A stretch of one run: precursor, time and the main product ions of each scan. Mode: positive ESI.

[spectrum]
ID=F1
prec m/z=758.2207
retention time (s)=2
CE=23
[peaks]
149.045 → 12.2; 167.055 → 7.3; 221.085 → 16.7; 225.043 → 7.9; 239.096 → 15.6; 281.051 → 38.1; 295.103 → 6.9; 299.062 → 100.0
341.018 → 20.2; 355.070 → 47.1; 359.029 → 32.6; 415.037 → 44.5; 429.088 → 66.7; 503.107 → 57.1

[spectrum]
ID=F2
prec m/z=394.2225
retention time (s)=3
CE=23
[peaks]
58.921 → 94.3; 68.882 → 93.6; 68.934 → 87.9; 69.058 → 84.5; 82.887 → 88.5; 242.077 → 97.4; 248.926 → 100.0; 301.790 → 85.7

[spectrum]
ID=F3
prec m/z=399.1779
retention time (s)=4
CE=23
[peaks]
98.889 → 2.8; 102.853 → 2.6; 156.918 → 2.7; 217.763 → 2.3; 217.777 → 2.3; 379.995 → 2.4; 399.177 → 100.0

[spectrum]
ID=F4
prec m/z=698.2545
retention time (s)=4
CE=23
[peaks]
114.893 → 50.2; 145.019 → 50.8; 229.747 → 55.6; 369.123 → 100.0

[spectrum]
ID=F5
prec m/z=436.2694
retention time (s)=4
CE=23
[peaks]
86.003 → 100.0; 104.057 → 80.2; 168.034 → 84.4; 288.318 → 91.1; 350.681 → 82.8

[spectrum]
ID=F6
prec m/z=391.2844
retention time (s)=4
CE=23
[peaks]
66.949 → 41.0; 88.978 → 77.2; 93.892 → 43.5; 228.968 → 100.0; 281.882 → 48.8; 340.718 → 41.4

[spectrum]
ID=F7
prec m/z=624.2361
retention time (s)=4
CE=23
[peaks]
83.075 → 78.3; 97.862 → 80.3; 113.919 → 77.4; 125.081 → 100.0; 191.059 → 84.8; 207.047 → 83.1; 227.204 → 96.7; 368.338 → 83.6
408.358 → 98.2

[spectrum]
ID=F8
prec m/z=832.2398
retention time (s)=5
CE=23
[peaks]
163.069 → 11.2; 221.085 → 14.6; 228.962 → 10.1; 239.095 → 13.4; 254.972 → 12.6; 281.051 → 16.9; 299.063 → 30.4; 343.207 → 9.6
355.070 → 100.0; 359.031 → 13.5; 415.037 → 19.6; 418.699 → 10.0; 469.114 → 9.7; 514.467 → 9.8

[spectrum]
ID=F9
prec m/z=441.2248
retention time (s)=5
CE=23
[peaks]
72.085 → 4.1; 126.910 → 4.5; 220.887 → 3.7; 261.947 → 3.5; 441.225 → 100.0

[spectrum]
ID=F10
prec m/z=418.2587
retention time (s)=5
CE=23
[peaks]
53.691 → 79.8; 54.125 → 74.7; 54.643 → 70.2; 56.794 → 100.0; 66.113 → 73.9; 83.348 → 74.1; 83.382 → 79.3; 85.544 → 71.7
101.926 → 82.4; 117.782 → 77.2; 179.189 → 86.0; 364.545 → 93.0

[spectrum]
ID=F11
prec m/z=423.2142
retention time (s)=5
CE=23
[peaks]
155.961 → 6.0; 172.837 → 5.4; 423.214 → 100.0

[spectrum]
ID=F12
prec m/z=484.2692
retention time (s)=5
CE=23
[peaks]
87.041 → 30.2; 272.716 → 31.2; 283.097 → 28.8; 484.276 → 100.0

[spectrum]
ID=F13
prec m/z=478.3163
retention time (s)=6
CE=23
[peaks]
53.059 → 74.4; 88.938 → 72.7; 113.951 → 66.1; 140.844 → 76.1; 228.966 → 100.0; 316.295 → 80.2

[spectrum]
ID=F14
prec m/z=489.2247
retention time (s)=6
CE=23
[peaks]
71.928 → 5.5; 96.025 → 5.1; 104.032 → 4.6; 228.964 → 8.1; 257.802 → 5.1; 292.139 → 5.8; 345.113 → 5.2; 347.174 → 5.2
355.416 → 5.8; 394.368 → 5.3; 418.994 → 7.5; 489.225 → 100.0

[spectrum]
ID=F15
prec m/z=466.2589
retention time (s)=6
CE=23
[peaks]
61.084 → 58.1; 153.163 → 50.2; 180.227 → 45.9; 202.090 → 100.0; 302.996 → 50.6

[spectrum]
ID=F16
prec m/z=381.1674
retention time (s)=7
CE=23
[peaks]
61.963 → 6.2; 318.793 → 23.6; 321.060 → 7.0; 350.018 → 7.4; 363.789 → 9.4; 381.167 → 100.0

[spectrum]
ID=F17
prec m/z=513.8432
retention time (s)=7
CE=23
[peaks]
56.450 → 91.7; 81.757 → 89.7; 132.410 → 77.5; 152.230 → 100.0; 192.300 → 79.2; 375.357 → 87.1; 393.424 → 83.4

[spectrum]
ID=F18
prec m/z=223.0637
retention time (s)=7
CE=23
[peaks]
88.939 → 18.2; 136.832 → 16.4; 223.064 → 100.0

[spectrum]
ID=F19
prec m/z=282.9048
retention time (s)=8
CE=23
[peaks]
83.080 → 80.0; 100.076 → 88.5; 212.019 → 97.1; 240.249 → 76.4; 256.163 → 92.5; 274.896 → 100.0

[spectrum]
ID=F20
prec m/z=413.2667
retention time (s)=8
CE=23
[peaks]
129.978 → 11.9; 175.004 → 13.5; 187.933 → 12.8; 222.978 → 12.2; 395.164 → 14.1; 413.265 → 100.0

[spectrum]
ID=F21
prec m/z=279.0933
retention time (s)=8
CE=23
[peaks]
68.737 → 6.5; 73.759 → 6.3; 91.699 → 7.1; 98.519 → 6.7; 105.378 → 7.1; 119.619 → 6.7; 185.835 → 6.6; 234.456 → 6.9
279.093 → 100.0

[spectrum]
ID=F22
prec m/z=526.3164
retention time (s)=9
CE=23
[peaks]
68.099 → 95.5; 72.916 → 95.4; 83.058 → 83.1; 86.960 → 87.3; 88.978 → 100.0; 132.887 → 88.0; 415.944 → 83.3; 429.701 → 92.0

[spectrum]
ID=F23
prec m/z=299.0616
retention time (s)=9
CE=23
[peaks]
135.956 → 46.7; 172.956 → 47.8; 225.127 → 100.0

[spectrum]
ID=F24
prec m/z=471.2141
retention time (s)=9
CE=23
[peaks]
62.887 → 14.8; 67.037 → 14.8; 119.067 → 14.2; 178.994 → 17.8; 203.070 → 19.8; 471.213 → 100.0

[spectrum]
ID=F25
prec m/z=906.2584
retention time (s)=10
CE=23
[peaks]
128.045 → 45.6; 241.818 → 49.6; 299.062 → 53.8; 355.070 → 98.2; 429.089 → 100.0

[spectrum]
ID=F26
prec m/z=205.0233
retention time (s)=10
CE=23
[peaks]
79.913 → 6.9; 88.978 → 15.6; 194.239 → 7.3; 205.023 → 100.0

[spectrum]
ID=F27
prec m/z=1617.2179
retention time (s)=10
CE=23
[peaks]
173.163 → 46.2; 182.012 → 42.9; 184.459 → 53.2; 228.958 → 56.6; 228.971 → 100.0; 261.254 → 43.7; 342.055 → 54.4; 370.699 → 46.1
419.003 → 41.7; 494.263 → 42.6; 686.858 → 44.2; 691.516 → 58.4; 1025.666 → 48.0

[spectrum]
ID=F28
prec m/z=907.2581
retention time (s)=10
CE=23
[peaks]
107.967 → 57.3; 202.089 → 100.0; 226.088 → 56.0; 320.108 → 54.1; 355.070 → 65.1; 419.726 → 65.6; 430.089 → 64.6; 535.306 → 58.6
582.743 → 56.3; 801.401 → 63.3

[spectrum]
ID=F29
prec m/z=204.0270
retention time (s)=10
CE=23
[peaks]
99.003 → 9.1; 159.112 → 10.3; 194.084 → 10.3; 204.027 → 100.0

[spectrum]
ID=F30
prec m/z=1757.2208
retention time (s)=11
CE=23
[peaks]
339.023 → 96.1; 494.779 → 99.4; 541.310 → 97.2; 618.193 → 100.0; 1042.351 → 96.2

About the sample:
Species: Homo sapiens
Instrument: Thermo Orbitrap Exploris 240
Study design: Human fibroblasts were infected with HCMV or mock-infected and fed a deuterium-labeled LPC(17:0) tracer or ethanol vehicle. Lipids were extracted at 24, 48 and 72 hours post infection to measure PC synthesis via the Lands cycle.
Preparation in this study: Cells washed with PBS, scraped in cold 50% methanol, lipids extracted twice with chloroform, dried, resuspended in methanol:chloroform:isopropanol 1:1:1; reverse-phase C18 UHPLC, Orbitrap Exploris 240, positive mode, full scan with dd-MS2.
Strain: HFF-hTERT fibroblasts
Time: 48 hours post infection
Material: cultured fibroblast cells
Treatment: HCMV infection (TB40/E-GFP)
Study: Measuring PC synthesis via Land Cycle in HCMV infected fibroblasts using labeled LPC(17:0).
